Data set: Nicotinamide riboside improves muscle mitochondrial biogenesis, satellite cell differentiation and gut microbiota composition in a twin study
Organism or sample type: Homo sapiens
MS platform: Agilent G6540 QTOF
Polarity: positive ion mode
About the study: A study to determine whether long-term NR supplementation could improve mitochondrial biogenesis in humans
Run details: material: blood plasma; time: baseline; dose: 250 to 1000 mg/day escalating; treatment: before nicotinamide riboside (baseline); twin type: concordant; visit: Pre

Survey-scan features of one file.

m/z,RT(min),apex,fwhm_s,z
380.337,3.65,1.6e3,58,-
199.063,3.65,7.3e2,5,-
798.778,3.65,5.1e2,9,-
446.133,3.65,4.6e2,9,-
122.054,3.66,8.5e2,9,-
322.716,3.66,6.8e2,7,-
513.417,3.66,5.8e2,15,-
601.470,3.66,5.8e2,9,-
708.493,3.66,5.4e2,11,-
410.352,3.66,4.6e2,5,-
688.518,3.66,4.2e2,28,-
181.170,3.66,4.2e2,10,-
842.636,3.66,4.1e2,12,-
136.112,3.67,1.2e3,9,-
375.098,3.67,6.5e2,12,-
322.713,3.67,6.1e2,20,-
318.720,3.67,6.0e2,16,-
585.355,3.67,4.6e2,8,-
222.114,3.67,4.4e2,2,-
570.457,3.68,2.0e3,73,-
273.048,3.68,1.3e3,6,-
363.310,3.68,5.7e2,26,-
836.644,3.68,4.7e2,16,-
452.608,3.68,4.5e2,6,-
341.130,3.68,4.0e2,4,-
483.408,3.69,1.5e3,59,-
380.339,3.69,1.5e3,15,-
131.118,3.69,1.5e3,5,-
122.081,3.69,9.1e2,13,-
304.061,3.69,4.7e2,6,-
372.273,3.69,4.0e2,13,-
114.090,3.69,3.8e2,4,-
584.473,3.70,9.3e2,24,-
312.325,3.70,8.5e2,18,-
409.371,3.70,8.2e2,4,-
819.711,3.70,7.1e2,14,-
428.383,3.70,6.8e2,9,-
224.128,3.70,5.3e2,13,-
241.191,3.70,5.2e2,4,-
840.638,3.70,4.7e2,11,-
168.123,3.70,4.7e2,15,-
139.050,3.70,4.6e2,16,-
98.919,3.70,4.0e2,13,-
707.490,3.71,9.8e2,24,-
234.221,3.71,6.7e2,19,-
251.155,3.71,4.7e2,13,-
384.347,3.72,1.1e3,26,1
322.284,3.72,7.7e2,10,-
469.392,3.72,7.5e2,41,-
496.338,3.72,7.5e2,3,-
350.110,3.72,5.1e2,10,-
364.306,3.72,4.3e2,6,-
410.344,3.72,4.1e2,4,-
453.397,3.74,6.9e2,9,-
402.097,3.74,5.6e2,7,-
131.163,3.74,4.6e2,11,-
111.056,3.74,3.8e2,7,-
59.060,3.75,5.1e2,12,-
142.098,3.75,4.6e2,7,-
286.129,3.76,2.3e3,6,-
114.065,3.76,9.7e2,10,-
199.130,3.76,8.6e2,10,-
565.560,3.76,5.7e2,9,-
178.158,3.76,4.5e2,4,-
284.295,3.77,2.4e3,32,-
147.048,3.77,7.7e2,8,-
352.323,3.77,3.9e2,9,-
496.420,3.78,1.8e3,60,-
439.381,3.78,1.5e3,36,-
527.434,3.78,1.1e3,43,-
377.324,3.78,9.3e2,11,-
571.460,3.78,9.0e2,41,-
347.314,3.78,5.2e2,5,-
262.759,3.78,5.1e2,7,-
351.326,3.78,4.9e2,5,-
164.074,3.79,2.0e3,5,-
203.064,3.79,9.8e2,4,-
202.918,3.79,8.8e2,3,-
251.185,3.79,6.5e2,11,-
210.160,3.79,6.2e2,3,-
193.141,3.79,4.9e2,5,-
408.331,3.79,4.1e2,4,-
391.341,3.80,6.9e2,32,-
538.539,3.80,4.7e2,7,-
262.253,3.80,4.6e2,23,-
428.386,3.80,4.0e2,7,-
350.326,3.81,1.9e3,54,-
658.508,3.81,1.0e3,23,-
96.922,3.81,8.6e2,20,-
172.097,3.81,5.8e2,9,-
189.052,3.81,5.3e2,2,-
174.126,3.81,4.9e2,8,-
365.345,3.81,4.9e2,7,-
195.149,3.81,4.0e2,14,-
565.567,3.82,6.4e2,13,-
168.121,3.82,5.5e2,9,-
452.394,3.83,2.5e3,50,-
556.441,3.83,1.6e3,66,-
422.348,3.83,4.1e2,23,-
89.060,3.83,4.0e2,4,-
425.366,3.84,8.4e2,16,-
208.132,3.84,4.4e2,9,-
133.075,3.85,4.3e2,5,-
760.578,3.85,3.9e2,12,-
211.144,3.85,3.9e2,4,-
182.058,3.86,2.4e3,5,-
512.416,3.86,2.0e3,70,1
188.140,3.86,8.5e2,6,-
497.424,3.86,7.8e2,31,-
181.133,3.86,5.4e2,20,-
396.358,3.86,3.8e2,20,-
175.108,3.87,1.5e3,8,-
153.102,3.87,4.0e2,7,-
202.156,3.88,2.4e3,5,1
540.446,3.88,1.7e3,35,-
287.197,3.88,1.0e3,5,-
285.297,3.88,7.2e2,7,-
283.175,3.88,5.3e2,13,-
243.206,3.88,4.8e2,20,-
424.363,3.89,2.1e3,70,-
308.294,3.89,1.5e3,27,-
171.148,3.89,5.1e2,13,-
209.201,3.89,5.0e2,11,-
122.080,3.89,4.4e2,6,-
166.085,3.90,7.5e2,7,-
422.304,3.90,5.1e2,6,-
157.170,3.90,5.1e2,15,-
319.285,3.90,4.6e2,6,-
513.418,3.91,8.0e2,25,-
923.012,3.91,7.1e2,11,-
229.197,3.91,6.7e2,7,-
243.133,3.91,5.0e2,8,-
246.785,3.91,4.1e2,4,-
149.023,3.91,3.9e2,6,-
290.285,3.91,3.9e2,16,-
658.511,3.92,8.1e2,13,-
322.285,3.92,7.7e2,16,1
316.320,3.92,7.2e2,6,-
289.292,3.92,6.4e2,10,-
213.197,3.92,6.4e2,10,-
124.087,3.93,2.5e3,46,-
408.368,3.93,2.1e3,49,-
227.174,3.93,1.5e3,20,-
336.314,3.93,1.1e3,12,-
141.066,3.93,7.5e2,4,-
158.154,3.93,7.3e2,4,-
672.525,3.93,5.4e2,12,-
272.234,3.93,4.8e2,4,-
440.382,3.93,4.7e2,16,-
312.160,3.93,4.2e2,6,-
629.502,3.93,4.1e2,15,-
228.196,3.94,2.0e3,29,-
584.475,3.94,1.1e3,16,-
200.129,3.94,8.4e2,6,-
156.114,3.94,5.5e2,4,-
325.199,3.94,5.0e2,12,-
193.144,3.94,4.8e2,12,-
222.113,3.94,4.8e2,15,-
281.091,3.94,4.2e2,21,-
181.168,3.94,4.1e2,8,-
429.242,3.94,4.0e2,6,-
557.444,3.95,5.8e2,20,-
365.346,3.95,4.3e2,3,-
226.159,3.96,1.5e3,40,-
146.115,3.96,1.0e3,3,-
377.325,3.96,9.8e2,16,-
664.456,3.96,8.6e2,31,1
282.279,3.96,6.7e2,27,-
381.341,3.96,6.3e2,21,-
300.206,3.96,5.7e2,6,-
708.495,3.96,4.2e2,13,-
391.285,3.97,9.0e2,10,-
114.055,3.97,8.4e2,16,-
242.222,3.97,7.1e2,11,-
628.498,3.97,6.6e2,35,-
358.092,3.97,5.7e2,9,-
266.222,3.98,8.1e2,26,-
333.298,3.98,7.3e2,21,-
195.185,3.98,6.3e2,12,-
223.216,3.98,6.0e2,15,-
210.159,3.98,5.0e2,12,-
125.107,3.99,2.6e3,25,-
243.288,3.99,8.2e2,18,-
203.063,3.99,6.5e2,4,-
199.179,3.99,5.5e2,7,-
392.285,3.99,5.1e2,7,-
276.194,4.00,7.5e2,6,-
226.177,4.00,6.7e2,9,-
565.560,4.00,4.6e2,4,-
710.204,4.00,4.4e2,31,-
227.175,4.01,1.1e3,19,-
363.311,4.01,7.0e2,13,-
644.494,4.01,6.9e2,24,-
347.316,4.01,5.1e2,11,-
114.091,4.01,4.5e2,4,-
197.129,4.01,4.3e2,4,-
98.919,4.01,4.0e2,18,-
378.324,4.02,5.8e2,26,-
585.474,4.02,4.2e2,25,-
344.229,4.03,4.2e2,4,-
